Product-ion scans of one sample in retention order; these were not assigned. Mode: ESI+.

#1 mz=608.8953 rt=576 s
- high (above 40% of base peak): 200.952
- mid (10-40%): 158.962, 208.182, 265.970, 336.927, 446.812, 540.380, 605.418, 606.907
- low (below 10%): 135.022, 208.891, 226.956, 243.950, 251.092, 270.972, 341.202, 353.243, 378.899, 381.320, 491.426, 606.412, 607.344

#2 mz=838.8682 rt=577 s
- high (above 40% of base peak): 226.954, 362.925, 430.909
- mid (10-40%): 150.125, 158.975, 221.108, 227.954, 268.119, 280.898, 294.940, 295.944, 333.205, 381.296, 447.337, 494.212, 498.891, 500.065, 517.803, 544.681, 606.171, 782.763, 836.569

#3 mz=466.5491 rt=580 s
- high (above 40% of base peak): 107.966, 129.984, 133.985, 135.017, 179.096, 203.110, 205.171, 225.022, 242.277, 262.150, 270.306, 280.835, 280.865, 293.150, 295.116, 320.192, 329.242, 337.188, 420.200, 464.504
- mid (10-40%): 259.117, 427.456

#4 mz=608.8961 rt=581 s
- high (above 40% of base peak): 200.952
- mid (10-40%): 135.003, 158.959, 205.040, 218.976, 226.949, 228.060, 236.130, 237.110, 252.870, 270.981, 334.318, 336.940, 353.115, 354.238, 401.225, 544.449, 598.844
- low (below 10%): 137.060, 340.893, 506.414, 536.246

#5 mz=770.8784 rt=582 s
- high (above 40% of base peak): 184.070, 226.950, 362.928
- mid (10-40%): 90.975, 106.951, 125.000, 158.964, 185.077, 191.940, 218.915, 294.938, 341.301, 408.312, 430.918, 446.891, 488.856, 499.892, 503.288, 514.891, 643.684, 643.951, 750.796

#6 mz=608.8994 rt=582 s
- high (above 40% of base peak): 200.952
- mid (10-40%): 158.963, 193.152, 201.954, 204.943, 226.952, 227.113, 252.879, 265.959, 270.987, 271.128, 316.916, 317.026, 320.868, 336.936, 336.964, 365.118, 379.925, 446.335, 498.299, 505.347, 553.493

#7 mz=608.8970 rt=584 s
- high (above 40% of base peak): 200.951, 336.922
- mid (10-40%): 123.045, 158.965, 201.960, 226.954, 226.959, 234.935, 252.872, 254.895, 268.964, 299.060, 322.263, 357.142, 377.260, 389.169, 404.929, 431.191, 450.249, 475.331, 483.348, 576.362

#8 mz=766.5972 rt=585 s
- high (above 40% of base peak): 184.072, 226.951
- mid (10-40%): 158.963, 181.088, 185.078, 237.112, 270.979, 271.125, 294.931, 336.927, 352.912, 368.907, 386.939, 393.302, 395.263, 429.283, 441.308, 498.907, 541.766, 622.844, 726.724, 755.808

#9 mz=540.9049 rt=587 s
- high (above 40% of base peak): 200.952
- mid (10-40%): 123.041, 136.113, 174.952, 178.008, 183.059, 256.908, 269.865, 278.944, 280.888, 293.143, 309.170, 311.158, 337.853, 407.299, 429.388, 470.144, 476.413
- low (below 10%): 222.944, 291.888, 377.227, 411.245

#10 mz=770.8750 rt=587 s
- high (above 40% of base peak): 226.951, 294.938, 362.929
- mid (10-40%): 158.958, 158.987, 185.073, 209.960, 227.952, 239.088, 247.090, 295.154, 336.958, 357.169, 362.996, 363.922, 375.281, 378.919, 430.917, 467.559, 477.174, 554.202, 627.528

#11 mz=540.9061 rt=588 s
- high (above 40% of base peak): 200.953
- mid (10-40%): 129.987, 135.003, 158.963, 181.088, 184.891, 197.122, 201.963, 213.150, 226.939, 231.081, 237.107, 252.876, 264.851, 265.968, 294.864, 306.893, 311.186, 316.234, 349.181, 465.122, 479.224

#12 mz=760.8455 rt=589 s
- high (above 40% of base peak): 226.953, 393.297
- mid (10-40%): 150.123, 159.972, 200.963, 216.926, 227.955, 270.977, 352.907, 386.236, 420.885, 431.912, 455.906, 490.867, 498.883, 553.884, 556.866, 563.432, 566.896, 625.864, 667.294, 678.694

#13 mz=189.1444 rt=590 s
- high (above 40% of base peak): 134.096, 149.118
- mid (10-40%): 106.901, 107.085, 117.069, 118.064, 118.968, 120.083, 135.098, 146.091, 173.108, 174.114, 174.139
- low (below 10%): 121.087, 148.183, 150.123

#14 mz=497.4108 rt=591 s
- high (above 40% of base peak): 158.962, 226.953
- mid (10-40%): 90.978, 119.084, 124.072, 156.945, 163.075, 167.025, 192.033, 198.084, 277.138, 320.957, 359.210, 366.915, 382.804, 401.830, 439.285, 490.211, 494.554, 495.300, 495.358, 495.557

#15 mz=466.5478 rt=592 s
- high (above 40% of base peak): 121.060, 123.039, 138.054, 165.048, 193.977, 194.079, 194.929, 214.251, 221.120, 242.284, 261.149, 264.896, 279.117, 287.123, 337.210, 339.182, 426.337
- mid (10-40%): 96.964, 353.197, 357.282, 405.197, 409.225

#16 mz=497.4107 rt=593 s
- high (above 40% of base peak): 158.964, 226.952
- mid (10-40%): 123.043, 129.986, 155.064, 157.078, 160.968, 173.082, 228.947, 293.174, 303.184, 320.897, 336.925, 373.094, 399.827, 405.345, 455.328, 457.326, 492.943, 494.199, 495.352, 495.833

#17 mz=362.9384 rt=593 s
- high (above 40% of base peak): 133.995, 158.965, 179.141, 226.950, 295.116
- mid (10-40%): 97.097, 100.937, 129.056, 159.004, 159.967, 230.060, 232.044, 233.058, 240.051, 266.287, 321.022, 322.142, 346.300, 347.231, 360.158, 360.358, 360.705

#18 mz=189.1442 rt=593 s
- high (above 40% of base peak): 134.096, 149.119
- mid (10-40%): 92.060, 94.068, 101.077, 101.957, 106.053, 107.086, 117.068, 118.066, 135.095, 136.099, 146.097, 149.144, 150.130, 158.092, 160.070, 160.113, 161.118, 172.110, 173.112, 174.110

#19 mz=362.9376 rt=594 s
- high (above 40% of base peak): 106.066, 123.075, 158.964, 226.948, 230.065, 264.123, 296.164
- mid (10-40%): 122.977, 159.975, 162.997, 179.139, 227.147, 290.224, 307.148, 322.047, 344.232, 361.145, 361.228

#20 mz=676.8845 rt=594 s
- high (above 40% of base peak): 200.953, 336.925
- mid (10-40%): 158.965, 201.955, 242.925, 252.873, 270.969, 270.991, 278.928, 320.873, 338.934, 352.899, 380.966, 388.849, 422.951, 449.226, 466.528, 472.305, 475.259, 522.861, 583.861, 614.466

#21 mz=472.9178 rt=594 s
- high (above 40% of base peak): 135.003, 200.954
- mid (10-40%): 123.030, 132.988, 158.968, 217.120, 226.959, 235.138, 265.977, 268.057, 270.983, 291.888, 297.034, 309.157, 335.098, 336.925, 338.965, 405.334, 407.203, 425.829, 471.207, 471.336

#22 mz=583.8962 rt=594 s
- high (above 40% of base peak): 226.952, 242.926
- mid (10-40%): 107.966, 128.953, 158.966, 190.891, 195.099, 243.946, 244.152, 244.961, 290.126, 305.215, 308.884, 310.931, 312.835, 330.896, 393.298, 404.930, 450.251, 451.257, 516.433, 582.377

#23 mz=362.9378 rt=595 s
- high (above 40% of base peak): 111.080, 230.063, 232.061
- mid (10-40%): 90.971, 122.076, 123.088, 137.062, 137.109, 158.965, 160.829, 199.985, 216.042, 226.961, 226.997, 232.211, 240.057, 242.042, 253.136, 284.301, 303.081, 345.287, 346.208

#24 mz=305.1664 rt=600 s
- high (above 40% of base peak): 91.050, 156.171, 191.096, 212.235, 214.840, 303.138
- mid (10-40%): 303.263

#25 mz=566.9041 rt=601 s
- high (above 40% of base peak): 226.953
- mid (10-40%): 158.964, 294.938, 321.126, 529.457, 565.314
- low (below 10%): 159.962, 188.126, 193.119, 223.134, 225.109, 227.958, 228.923, 239.131, 279.117, 316.007, 366.909, 384.864, 420.858, 431.254, 548.758, 565.377

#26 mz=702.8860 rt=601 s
- high (above 40% of base peak): 226.952
- mid (10-40%): 158.965, 227.962, 243.940, 294.941, 310.972, 362.929, 378.918, 379.937, 416.862, 430.918, 481.235
- low (below 10%): 218.915, 270.981, 316.889, 353.198, 360.925, 363.853, 365.089, 371.167, 446.900, 518.864

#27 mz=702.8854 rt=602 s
- high (above 40% of base peak): 226.954
- mid (10-40%): 158.962, 163.144, 175.954, 218.918, 227.956, 228.954, 261.146, 294.937, 309.899, 362.927, 411.008, 430.914, 432.889, 432.922, 452.933, 498.906, 504.880, 631.879, 634.799, 645.514, 700.714

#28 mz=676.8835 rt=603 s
- high (above 40% of base peak): 200.952, 226.951, 336.932
- mid (10-40%): 150.126, 158.965, 173.075, 201.958, 216.932, 239.963, 335.134, 336.838, 381.293, 429.183, 430.921, 450.247, 466.523, 476.228, 498.897, 573.554, 614.501, 654.785, 662.451

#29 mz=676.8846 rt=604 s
- high (above 40% of base peak): 200.951
- mid (10-40%): 132.987, 137.050, 150.125, 201.954, 205.083, 226.955, 227.267, 268.944, 270.978, 280.905, 292.234, 294.935, 336.926, 378.917, 404.915, 472.723, 492.934, 514.890, 529.754, 585.477, 644.915

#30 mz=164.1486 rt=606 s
- high (above 40% of base peak): 134.096, 135.105
- mid (10-40%): 120.081, 136.109, 148.112, 149.119
- low (below 10%): 91.055, 105.990, 106.062, 107.072, 115.052, 117.074, 118.967, 119.078, 121.086, 127.874, 128.957, 131.072, 133.963, 139.182, 147.098, 150.126

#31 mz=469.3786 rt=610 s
- high (above 40% of base peak): 466.537, 467.538
- mid (10-40%): 129.987, 148.931, 181.949, 198.971, 200.950, 215.107, 221.976, 243.080, 247.128, 277.063, 292.153, 297.052, 304.132, 359.154, 400.190, 413.181, 467.238, 467.799, 469.384
- low (below 10%): 271.313

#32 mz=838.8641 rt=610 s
- high (above 40% of base peak): 226.951, 362.925, 393.300, 394.298, 430.912
- mid (10-40%): 158.969, 184.081, 227.961, 228.957, 265.963, 294.935, 359.034, 363.924, 365.024, 395.292, 420.915, 469.353, 495.245, 496.180, 498.899, 560.838, 584.877

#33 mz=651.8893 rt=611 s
- high (above 40% of base peak): 226.950, 243.944
- mid (10-40%): 129.986, 175.954, 216.922, 227.963, 242.923, 242.948, 295.191, 310.841, 313.062, 352.789, 378.913, 433.015, 469.354, 478.887, 485.354, 493.119, 556.865, 602.872, 649.440, 649.542

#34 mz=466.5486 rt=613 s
- high (above 40% of base peak): 99.039, 128.992, 167.105, 184.884, 192.022, 193.080, 197.972, 223.095, 224.095, 226.877, 233.076, 237.094, 251.132, 277.142, 279.163, 293.204, 324.339, 329.253, 333.205, 347.171, 429.379, 464.305

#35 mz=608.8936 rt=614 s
- high (above 40% of base peak): 200.954
- mid (10-40%): 158.965, 159.968, 197.979, 204.984, 226.953, 235.023, 243.948, 249.176, 250.144, 268.929, 284.991, 294.940, 295.960, 301.142, 303.963, 320.874, 336.930, 343.125, 390.277, 393.286, 409.368

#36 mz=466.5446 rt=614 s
- high (above 40% of base peak): 107.970, 123.040, 135.002, 158.963, 197.170, 200.950, 220.985, 225.161, 244.016, 251.159, 252.043, 270.001, 279.132, 281.164, 294.322, 331.115, 372.243, 397.140, 398.180, 407.229, 429.291, 464.494

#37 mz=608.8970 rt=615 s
- high (above 40% of base peak): 200.953
- mid (10-40%): 96.921, 129.982, 132.985, 158.972, 183.011, 201.945, 226.950, 247.168, 260.937, 268.299, 270.985, 295.093, 328.933, 336.928, 475.168, 584.160, 607.373
- low (below 10%): 227.952, 242.928, 268.954, 606.385

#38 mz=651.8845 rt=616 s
- high (above 40% of base peak): 226.952, 243.944
- mid (10-40%): 158.964, 227.964, 242.928, 265.970, 267.117, 269.954, 293.164, 294.940, 310.906, 336.936, 362.830, 365.207, 378.914, 390.857, 397.944, 442.833, 534.852, 541.764, 582.401, 648.543

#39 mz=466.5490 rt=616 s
- high (above 40% of base peak): 107.962, 111.111, 158.964, 168.041, 182.161, 195.160, 216.923, 226.960, 242.281, 263.128, 276.199, 280.082, 293.171, 329.175, 329.240, 335.160, 343.168, 343.813, 358.133, 363.182, 393.301, 415.247

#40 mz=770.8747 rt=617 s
- high (above 40% of base peak): 226.951
- mid (10-40%): 129.984, 135.003, 158.960, 184.077, 227.960, 243.930, 294.947, 305.172, 362.925, 370.219, 430.822, 430.914, 431.070, 453.841, 461.359, 497.250, 583.550, 633.527
- low (below 10%): 226.984, 319.222, 403.279

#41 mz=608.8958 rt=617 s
- high (above 40% of base peak): 200.952
- mid (10-40%): 135.003, 221.969, 223.136, 251.958, 265.960, 268.982, 270.970, 291.873, 333.211, 336.927, 336.959, 349.257, 365.159, 393.231, 393.298, 447.293, 470.116, 523.318, 576.877, 605.425, 606.368

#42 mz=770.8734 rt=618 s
- high (above 40% of base peak): 226.951, 294.937, 362.924, 498.915
- mid (10-40%): 158.965, 184.886, 207.174, 209.072, 228.962, 363.928, 379.246, 400.168, 410.755, 430.912, 432.934, 466.938, 628.818, 641.467, 672.340, 702.787, 767.546, 768.572

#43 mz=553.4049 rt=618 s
- high (above 40% of base peak): 313.178
- mid (10-40%): 147.003, 158.963, 197.983, 202.990, 216.920, 226.953, 243.943, 249.108, 264.928, 286.839, 309.117, 314.180, 315.175, 323.071, 497.419, 514.420, 516.820, 547.572, 550.624, 551.618, 551.715

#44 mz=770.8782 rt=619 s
- high (above 40% of base peak): 226.951, 362.929
- mid (10-40%): 158.963, 200.952, 216.929, 234.882, 294.937, 296.991, 363.042, 371.904, 411.326, 430.847, 430.913, 432.930, 434.816, 437.872, 462.919, 469.300, 484.848, 507.208, 633.370, 768.523

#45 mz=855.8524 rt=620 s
- high (above 40% of base peak): 226.954
- mid (10-40%): 160.971, 193.086, 227.958, 243.942, 246.996, 269.970, 294.940, 306.890, 311.930, 364.735, 378.920, 380.931, 388.222, 430.943, 447.907, 452.835, 514.907, 515.892, 624.815, 770.877, 782.775

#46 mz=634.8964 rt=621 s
- high (above 40% of base peak): 226.954
- mid (10-40%): 158.964, 294.942, 362.925
- low (below 10%): 117.057, 135.080, 163.033, 179.068, 216.915, 227.955, 239.967, 268.975, 271.868, 296.954, 301.208, 329.914, 351.298, 352.209, 371.166, 389.350, 393.303, 396.181

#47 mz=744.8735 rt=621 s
- high (above 40% of base peak): 200.952, 226.952, 336.929
- mid (10-40%): 216.921, 265.972, 337.924, 348.882, 362.933, 363.871, 397.208, 404.931, 456.844, 472.898, 515.894, 549.157, 557.443, 578.812, 587.380, 609.502, 659.083, 708.980, 715.785

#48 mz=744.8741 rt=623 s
- high (above 40% of base peak): 200.954, 268.945, 336.928
- mid (10-40%): 107.964, 184.082, 226.954, 265.965, 266.965, 269.945, 285.942, 303.003, 337.947, 338.294, 404.916, 405.909, 509.247, 539.346, 593.400, 617.487, 686.330, 701.422, 742.578

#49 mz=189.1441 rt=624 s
- high (above 40% of base peak): 134.095, 149.118
- mid (10-40%): 59.944, 118.967, 119.071, 120.081, 132.082, 135.100, 136.109, 150.121, 174.118, 176.141
- low (below 10%): 106.905, 134.149, 135.839, 145.072, 148.109, 160.114, 173.106

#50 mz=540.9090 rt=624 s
- high (above 40% of base peak): 200.953
- mid (10-40%): 132.960, 135.001, 158.963, 221.105, 226.948, 235.128, 243.943, 253.098, 273.138, 321.011, 329.124, 407.002, 426.814, 471.336
- low (below 10%): 132.987, 255.119, 265.966, 293.130, 315.183, 336.936, 353.837

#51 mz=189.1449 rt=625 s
- high (above 40% of base peak): 134.096, 149.120
- mid (10-40%): 106.062, 120.083, 128.962, 135.100, 137.015, 146.080, 146.097, 150.126, 152.104, 157.090, 159.093, 171.090, 172.115, 173.106, 174.120, 175.132, 189.148
- low (below 10%): 118.965, 121.968, 158.102

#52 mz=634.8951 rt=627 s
- high (above 40% of base peak): 158.966, 226.950
- mid (10-40%): 228.956, 265.096, 294.938, 362.920
- low (below 10%): 123.120, 159.967, 176.971, 200.951, 227.063, 302.218, 333.161, 335.184, 369.145, 369.879, 456.347, 476.421, 520.814, 536.490, 570.368, 598.886

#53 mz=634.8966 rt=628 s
- high (above 40% of base peak): 226.952
- mid (10-40%): 158.962, 162.943, 362.925, 633.364
- low (below 10%): 107.965, 123.041, 159.969, 218.923, 295.953, 296.851, 319.237, 333.949, 362.021, 393.298, 409.208, 496.842, 497.228, 518.866, 573.520, 574.509, 631.550

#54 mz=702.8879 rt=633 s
- high (above 40% of base peak): 226.951
- mid (10-40%): 294.938, 362.927
- low (below 10%): 129.992, 200.129, 200.952, 227.953, 243.949, 265.970, 296.949, 306.148, 331.117, 363.928, 374.276, 377.061, 383.933, 401.250, 408.896, 430.917, 433.005, 436.847, 624.855

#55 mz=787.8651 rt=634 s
- high (above 40% of base peak): 226.952, 243.942
- mid (10-40%): 174.955, 200.952, 244.980, 315.912, 362.936, 365.226, 366.951, 367.119, 378.894, 378.921, 430.907, 457.285, 462.891, 517.927, 547.836, 588.850, 617.470, 638.254, 656.457, 729.435

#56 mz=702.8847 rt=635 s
- high (above 40% of base peak): 226.952
- mid (10-40%): 227.954, 294.939, 362.925, 430.925
- low (below 10%): 158.960, 176.979, 193.080, 200.957, 233.173, 243.934, 280.895, 296.944, 298.968, 314.187, 336.921, 373.148, 393.311, 431.903, 479.354, 493.354, 640.833

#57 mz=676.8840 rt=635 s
- high (above 40% of base peak): 200.951, 336.927, 404.915
- mid (10-40%): 76.978, 158.962, 201.954, 226.949, 295.941, 331.257, 336.998, 344.870, 362.922, 393.306, 405.906, 420.885, 430.918, 465.216, 470.942, 472.903, 474.947, 540.369, 540.883

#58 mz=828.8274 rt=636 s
- high (above 40% of base peak): 226.951, 294.936
- mid (10-40%): 129.986, 179.066, 200.952, 207.957, 216.929, 218.917, 286.911, 336.926, 352.899, 399.218, 404.921, 420.889, 421.907, 422.881, 430.911, 449.896, 470.994, 490.935, 555.237, 761.604

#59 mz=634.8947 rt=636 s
- high (above 40% of base peak): 226.952
- mid (10-40%): 158.965, 227.956, 294.938
- low (below 10%): 107.969, 123.072, 144.024, 148.933, 160.968, 184.884, 228.956, 252.968, 283.117, 362.924, 364.947, 408.834, 430.918, 443.234, 502.471, 600.358, 600.539, 632.582

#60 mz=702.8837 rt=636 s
- high (above 40% of base peak): 226.951
- mid (10-40%): 158.966, 294.939, 362.927, 430.904
- low (below 10%): 90.975, 209.083, 216.915, 227.951, 228.962, 235.128, 265.959, 279.112, 282.963, 299.040, 348.987, 433.206, 520.800, 582.889, 597.548, 640.601, 700.427

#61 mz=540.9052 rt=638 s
- high (above 40% of base peak): 200.954
- mid (10-40%): 129.987, 135.006, 197.975, 209.107, 219.065, 226.955, 293.137, 293.249, 297.099, 484.308, 501.464, 525.298, 538.346
- low (below 10%): 184.889, 201.957, 227.228, 268.080, 312.873, 351.214, 481.317, 539.237

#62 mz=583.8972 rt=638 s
- high (above 40% of base peak): 226.951
- mid (10-40%): 106.953, 107.970, 144.003, 158.963, 175.956, 186.881, 247.960, 253.136, 262.879, 280.969, 281.139, 281.209, 305.212, 312.099, 340.896, 348.894, 354.845, 381.304, 393.288, 497.332, 583.894

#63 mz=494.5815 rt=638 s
- high (above 40% of base peak): 135.001, 139.111, 158.962, 213.164, 226.955, 242.281, 254.906, 264.187, 270.971, 271.096, 271.257, 289.885, 291.120, 307.085, 336.810, 357.143, 400.783, 424.224, 427.217, 429.318, 492.277, 492.559

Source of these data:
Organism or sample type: Acropora yongei
Mass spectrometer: maXis
Preparation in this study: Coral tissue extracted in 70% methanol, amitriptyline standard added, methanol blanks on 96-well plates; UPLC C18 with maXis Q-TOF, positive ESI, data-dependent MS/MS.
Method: C18 UPLC, positive ESI, maXis Q-TOF
Extract: 70% methanol
Material: coral tissue extract
Data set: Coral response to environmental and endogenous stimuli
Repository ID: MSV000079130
